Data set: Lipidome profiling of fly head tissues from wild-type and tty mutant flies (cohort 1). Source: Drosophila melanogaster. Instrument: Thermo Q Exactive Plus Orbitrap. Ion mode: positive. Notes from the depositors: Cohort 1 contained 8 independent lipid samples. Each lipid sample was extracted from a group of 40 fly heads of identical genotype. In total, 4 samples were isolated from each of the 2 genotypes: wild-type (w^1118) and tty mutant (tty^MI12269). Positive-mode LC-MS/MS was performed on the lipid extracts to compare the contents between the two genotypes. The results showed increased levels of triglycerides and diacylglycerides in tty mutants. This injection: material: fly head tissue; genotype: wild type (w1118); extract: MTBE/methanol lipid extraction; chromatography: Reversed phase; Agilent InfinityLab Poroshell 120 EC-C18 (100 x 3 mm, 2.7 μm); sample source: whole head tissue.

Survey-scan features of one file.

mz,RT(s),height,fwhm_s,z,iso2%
825.531,710,8.6e5,12,-,-
807.501,711,9.1e5,14,1,15
824.528,712,1.9e6,12,-,-
472.436,712,1.5e6,12,-,-
874.544,712,8.9e6,11,1,16
325.310,712,3.8e6,11,1,-
458.420,712,2.4e6,13,1,5
879.499,712,2.1e6,7,1,14
547.472,712,1.5e6,16,-,-
858.521,712,1.4e6,10,1,-
598.491,712,1.3e6,13,1,4
857.517,714,2.7e6,11,-,-
597.488,714,3.3e6,13,-,-
548.475,714,6.2e5,17,-,-
445.331,717,1.4e6,11,1,5
785.505,717,9.9e5,12,-,-
732.481,717,7.4e5,15,-,-
782.496,718,4.0e7,13,1,-
650.475,718,2.5e6,10,1,-
736.512,718,7.4e5,12,1,10
784.502,719,5.0e6,13,-,-
804.478,719,3.2e6,13,-,-
332.237,719,1.2e6,9,-,-
345.336,722,3.4e6,9,1,-
362.363,722,1.9e6,9,1,3
805.481,722,1.4e6,13,1,-
605.465,722,7.7e5,10,1,-
330.221,723,1.8e6,12,1,4
851.547,724,3.3e6,15,-,-
855.499,724,1.2e6,11,1,-
312.326,724,8.4e5,8,1,-
833.517,724,2.8e6,13,-,-
850.544,725,6.6e6,15,-,-
852.550,725,8.5e5,15,-,-
540.426,726,7.5e6,12,1,7
573.488,726,4.0e6,16,1,9
834.521,726,1.3e6,13,1,-
608.428,726,9.4e5,12,1,7
312.289,728,3.7e6,11,1,-
369.384,729,1.3e6,13,1,-
425.446,729,6.5e5,10,1,-
383.399,729,6.5e6,13,1,4
758.496,729,6.2e6,16,1,-
675.676,730,3.7e7,10,1,11
697.658,730,2.4e6,9,1,-
882.518,730,1.1e6,13,-,-
763.531,730,7.8e5,14,-,-
338.342,731,1.9e8,13,1,3
321.315,731,2.1e6,13,1,-
376.297,731,7.0e5,12,-,-
876.559,731,2.3e7,12,1,16
360.323,731,1.2e7,11,-,-
599.503,731,9.4e6,13,-,-
859.533,731,7.9e6,12,-,-
601.510,731,9.2e5,13,-,-
810.521,731,8.3e5,12,1,-
760.503,731,7.9e5,13,1,-
524.303,732,8.1e5,11,-,-
840.538,732,9.6e5,11,-,-
600.507,733,4.0e6,13,-,-
860.536,733,3.8e6,13,1,-
762.528,733,1.7e6,15,-,-
879.568,733,7.5e5,11,-,-
361.327,733,2.9e6,11,-,-
826.544,733,2.8e6,11,1,-
881.515,733,2.2e6,12,-,-
523.300,733,1.8e6,11,-,-
676.491,734,4.1e6,12,1,8
809.517,734,1.8e6,11,-,-
806.494,736,1.8e6,13,-,-
460.363,737,3.5e6,12,1,4
784.512,737,4.2e7,13,1,13
512.467,737,2.4e6,12,1,7
664.491,737,6.4e5,11,1,11
549.488,738,3.5e6,17,-,-
788.543,738,2.9e6,12,1,-
734.496,738,1.8e6,12,-,-
807.497,738,8.6e5,11,1,-
738.528,739,2.5e6,12,1,12
550.491,739,1.4e6,17,-,-
735.500,739,7.4e5,12,1,-
721.501,740,6.9e5,12,1,-
852.559,742,1.8e7,11,1,13
575.503,742,1.2e7,14,1,9
419.315,742,1.0e7,22,1,-
835.533,742,8.4e6,12,1,14
702.506,742,6.5e6,12,1,10
857.515,742,1.9e6,8,1,-
816.538,742,1.9e6,12,1,16
804.538,742,8.9e5,16,1,15
369.336,742,8.7e5,11,1,-
404.373,742,8.5e5,11,1,-
634.444,742,7.6e5,15,1,10
443.352,743,6.1e5,15,-,-
339.326,743,8.8e5,10,1,-
520.436,744,8.1e5,20,1,9
631.481,745,2.9e6,11,1,8
690.507,745,1.1e6,16,-,-
506.420,745,1.4e6,18,1,8
760.512,748,1.2e7,15,1,11
